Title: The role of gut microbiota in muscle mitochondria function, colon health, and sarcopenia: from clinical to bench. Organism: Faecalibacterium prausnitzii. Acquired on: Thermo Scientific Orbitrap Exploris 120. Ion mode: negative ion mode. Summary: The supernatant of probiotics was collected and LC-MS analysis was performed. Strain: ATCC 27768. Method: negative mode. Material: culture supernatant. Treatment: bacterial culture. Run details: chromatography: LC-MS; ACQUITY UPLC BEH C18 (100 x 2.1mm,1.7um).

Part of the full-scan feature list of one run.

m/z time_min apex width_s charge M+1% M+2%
165.0 3.36 2.7e6 3 1 5 -
586.3 3.36 2.2e6 3 1 28 8
473.2 3.36 1.6e6 3 - - -
301.1 3.36 1.4e6 3 1 15 25
276.1 3.36 1.1e6 3 - - -
431.2 3.36 8.5e5 3 - - -
472.2 3.36 6.8e5 3 - - -
709.4 3.36 3.7e5 3 - - -
560.2 3.36 3.4e5 3 - - -
191.1 3.36 3.2e5 3 - - -
709.9 3.36 2.8e5 3 - - -
80.9 3.36 2.6e5 3 - - -
441.2 3.36 2.5e5 3 - - -
485.2 3.36 2.4e5 3 - - -
762.4 3.36 2.1e5 3 - - -
1034.6 3.36 2.1e5 3 - - -
384.2 3.36 1.9e5 3 - - -
362.1 3.36 1.9e5 3 - - -
348.1 3.36 1.5e5 3 - - -
502.2 3.36 1.2e5 4 - - -
465.2 3.36 1.1e5 3 - - -
172.0 3.37 2.2e6 2 - - -
128.0 3.37 1.9e6 3 - - -
543.3 3.37 1.9e6 3 - - -
201.1 3.37 1.6e6 3 - - -
230.1 3.37 1.3e6 3 1 13 -
316.1 3.37 9.0e5 4 1 34 -
545.2 3.37 7.0e5 3 1 27 -
442.2 3.37 3.9e5 3 - - -
380.2 3.37 3.5e5 3 - - -
764.9 3.37 2.8e5 3 - - -
641.8 3.37 2.8e5 3 - - -
515.2 3.37 1.4e5 2 - - -
643.3 3.38 2.8e6 3 - - -
370.2 3.38 2.5e6 2 - - -
215.1 3.38 8.6e5 3 - - -
327.1 3.38 6.4e5 2 - - -
707.3 3.38 5.0e5 3 - - -
104.0 3.38 4.2e5 2 - - -
251.1 3.38 4.0e5 2 - - -
